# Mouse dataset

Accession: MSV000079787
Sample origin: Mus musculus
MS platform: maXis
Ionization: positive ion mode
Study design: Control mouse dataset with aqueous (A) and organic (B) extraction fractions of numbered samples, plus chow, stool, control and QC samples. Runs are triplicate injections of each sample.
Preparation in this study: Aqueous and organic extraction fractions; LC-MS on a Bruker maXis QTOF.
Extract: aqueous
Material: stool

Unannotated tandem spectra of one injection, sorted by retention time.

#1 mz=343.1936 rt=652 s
over 60%: 319.194 337.205 | 25 to 60%: 320.192 343.192 | 5 to 25%: 110.976 139.113 140.986 144.089 153.019 169.112 179.076 179.146 188.976 195.104 219.075 223.102 243.112 257.160 263.251 299.190 303.213 317.160 321.189 321.227 323.183 338.201 339.241 341.238

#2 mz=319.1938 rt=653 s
over 60%: 319.194 | 5 to 25%: 95.084 110.977 112.029 113.097 116.146 133.099 135.119 140.016 143.001 151.047 153.017 161.131 175.109 178.105 189.050 189.166 191.053 208.080 210.142 220.982 231.107 239.094 245.190 245.224 261.110 281.142 317.188

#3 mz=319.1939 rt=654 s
over 60%: 319.194 | 5 to 25%: 105.004 107.090 110.975 119.016 123.047 125.129 130.999 133.099 137.024 146.996 160.106 168.050 172.039 178.111 186.063 192.041 195.066 204.070 208.162 209.133 214.078 226.145 234.158 239.096 252.101 257.112 303.208

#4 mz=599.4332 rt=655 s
over 60%: 319.193 337.205 | 25 to 60%: 338.208 | 5 to 25%: 320.198 355.215 | up to 5%: 303.215 321.204 321.222 323.189 337.258 339.211 356.216

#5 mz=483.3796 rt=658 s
over 60%: 483.380 | 25 to 60%: 453.364 481.362 | 5 to 25%: 124.902 146.016 149.011 161.131 165.088 200.930 203.175 206.119 218.992 244.120 301.712 319.193 320.198 325.067 338.205 339.206 343.192 371.207 376.038 404.177 451.349 454.368 480.358 | up to 5%: 197.083 307.212

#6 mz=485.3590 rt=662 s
over 60%: 485.359 | 5 to 25%: 483.379 | up to 5%: 133.102 136.820 156.063 161.131 163.079 165.091 182.026 187.032 201.884 209.079 233.135 305.192 316.749 319.242 321.270 337.207 354.740 355.209 367.233 377.313 419.237 453.366 454.339 467.262 482.370 483.330

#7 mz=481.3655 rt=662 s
over 60%: 481.363 | 25 to 60%: 182.991 189.168 337.196 451.350 479.344 | 5 to 25%: 131.000 133.969 155.005 170.985 175.149 205.203 234.018 251.157 254.927 281.957 319.095 324.245 337.107 360.865 403.151 415.155 418.206 439.121 448.230 453.374 457.122 479.152

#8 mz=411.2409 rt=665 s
over 60%: 319.193 337.204 | 25 to 60%: 320.193 | 5 to 25%: 119.088 121.116 123.118 129.973 130.999 141.068 149.145 155.082 157.099 164.153 166.061 178.159 233.157 238.054 247.142 279.147 310.072 322.227 323.222 325.145 327.219 338.207 338.292 349.162 367.191

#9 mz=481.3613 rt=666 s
over 60%: 231.077 337.200 453.362 481.364 | 25 to 60%: 132.987 133.978 149.011 170.998 175.148 188.118 201.983 208.992 229.045 238.103 254.956 281.216 285.081 291.155 330.685 336.176 386.170 425.330 428.299 454.263 470.805 473.157 479.177 479.262

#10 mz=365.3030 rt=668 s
over 60%: 319.193 337.201 | 5 to 25%: 65.997 100.994 121.013 133.029 135.056 152.965 153.019 179.073 184.989 202.087 221.109 227.154 228.028 235.869 259.094 266.135 281.169 313.203 315.228 320.195 324.120 326.183 336.303 338.205 341.173 355.212

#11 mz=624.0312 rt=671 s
over 60%: 622.029 | 5 to 25%: 477.990 540.007 | up to 5%: 351.959 393.972 415.973 455.984 475.995 541.008 558.015 624.035

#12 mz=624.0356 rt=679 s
over 60%: 622.029 | 5 to 25%: 393.970 540.006 | up to 5%: 413.976 455.987 475.995 477.988 541.002 558.019 624.032

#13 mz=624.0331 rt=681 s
over 60%: 622.030 | 5 to 25%: 477.988 540.004 | up to 5%: 331.951 351.961 393.970 413.977 455.986 475.992 558.018 624.034

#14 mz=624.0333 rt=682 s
over 60%: 622.028 | 5 to 25%: 455.986 540.006 624.036 | up to 5%: 269.937 289.942 331.957 393.971 413.977 415.970 475.993 477.987 558.013

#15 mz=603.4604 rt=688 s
over 60%: 321.209 339.221 | 25 to 60%: 322.213 337.205 | 5 to 25%: 203.107 214.982 245.228 246.073 319.187 323.225 325.210 326.158 340.223 343.189 348.244 355.211 357.232 365.066 375.973 393.199 393.673 420.321 470.227 477.027 504.343 505.364 521.763 538.271

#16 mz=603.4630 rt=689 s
over 60%: 321.210 339.220 | 25 to 60%: 357.230 | 5 to 25%: 119.079 125.018 129.103 145.061 148.116 305.029 319.193 320.202 322.212 332.326 334.085 337.204 340.224 355.231 358.240 367.031 404.323 431.526 471.350 479.373 496.026 512.189 513.337 530.684 583.881

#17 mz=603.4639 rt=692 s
over 60%: 321.209 339.219 | 5 to 25%: 319.198 322.209 337.205 340.221 357.231 358.239 559.245 | up to 5%: 82.975 95.086 114.098 128.144 161.083 238.272 262.934 280.133 305.234 309.118 313.044 320.925 324.208 340.280 340.955 413.968 454.259 458.085 499.147

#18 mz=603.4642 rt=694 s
over 60%: 321.209 339.221 | 25 to 60%: 322.210 340.225 | 5 to 25%: 133.079 165.098 171.113 188.998 194.829 217.188 221.100 223.144 228.167 265.266 273.184 274.169 293.070 305.220 314.063 320.315 323.222 326.061 334.165 337.206 357.226 358.229 431.225 597.186

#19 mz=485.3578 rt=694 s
over 60%: 485.358 | 25 to 60%: 483.345 | 5 to 25%: 107.971 119.963 140.998 154.976 193.980 203.020 247.105 256.098 259.037 271.165 284.964 297.155 306.947 321.209 337.201 339.220 342.195 345.250 346.938 350.424 357.228 368.948 373.072 374.843 379.908 421.212

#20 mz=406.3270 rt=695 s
over 60%: 321.210 339.219 | 25 to 60%: 322.209 340.225 357.228 | 5 to 25%: 146.989 149.065 187.014 187.068 194.935 207.031 212.045 234.094 237.110 245.106 247.136 262.118 262.144 265.143 274.106 289.063 289.182 318.942 324.228 337.198 338.860 358.239 374.935

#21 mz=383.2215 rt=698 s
over 60%: 383.222 | 25 to 60%: 339.217 | 5 to 25%: 128.999 132.994 146.989 159.020 165.982 171.997 172.990 186.979 187.002 187.049 189.020 193.033 199.145 215.034 243.890 269.006 269.085 295.187 296.843 312.242 319.198 321.204 323.225 331.221 357.231 360.247

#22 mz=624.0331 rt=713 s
over 60%: 622.029 | 5 to 25%: 540.006 | up to 5%: 393.970 415.971 455.988 475.989 477.988 558.018 624.036

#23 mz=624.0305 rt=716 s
over 60%: 622.028 | 5 to 25%: 540.005 558.014 | up to 5%: 393.969 413.977 455.984 475.993 477.990 624.034

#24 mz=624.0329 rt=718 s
over 60%: 622.029 | 5 to 25%: 477.991 540.006 | up to 5%: 393.973 413.973 415.971 455.985 475.994 558.019 624.029

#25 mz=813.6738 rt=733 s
over 60%: 184.073 | 5 to 25%: 135.001 146.980 185.083 208.222 233.169 290.038 313.224 324.130 328.968 341.911 361.285 377.023 394.878 399.833 418.801 472.984 534.164 554.516 621.800 627.521 637.219 667.817 684.418 750.506 762.639 810.579 811.617

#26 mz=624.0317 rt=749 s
over 60%: 622.028 | 5 to 25%: 477.988 540.005 558.017 | up to 5%: 351.958 393.967 413.978 415.973 455.985 457.980 475.994 624.035

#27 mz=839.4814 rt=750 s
over 60%: 839.473 | 5 to 25%: 99.083 172.112 184.067 185.075 225.033 264.258 295.156 363.293 374.030 422.086 428.015 440.285 440.858 461.244 473.123 553.761 567.310 568.342 577.519 578.514 587.266 616.872 617.876 654.627 714.892 782.560 815.184

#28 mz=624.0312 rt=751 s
over 60%: 622.028 | 5 to 25%: 477.988 540.006 558.015 | up to 5%: 289.941 351.957 393.973 413.980 415.973 455.988 475.992 541.013 624.029

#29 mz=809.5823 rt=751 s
over 60%: 184.075 | 25 to 60%: 146.980 | 5 to 25%: 104.108 135.003 137.130 187.057 203.175 250.275 269.225 342.298 347.012 372.942 376.405 485.226 530.500 554.502 561.261 568.204 590.028 603.518 605.693 625.517 626.519 627.535 729.434 749.503 750.517 809.585

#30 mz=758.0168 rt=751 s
over 60%: 184.073 | 5 to 25%: 115.074 157.115 185.073 207.998 239.244 406.916 455.078 456.765 490.064 496.358 510.779 592.879 689.196 754.216 758.018 | up to 5%: 115.958 124.998 164.919 166.064 185.984 236.886 339.280 437.121 518.782 586.823 640.087 755.977
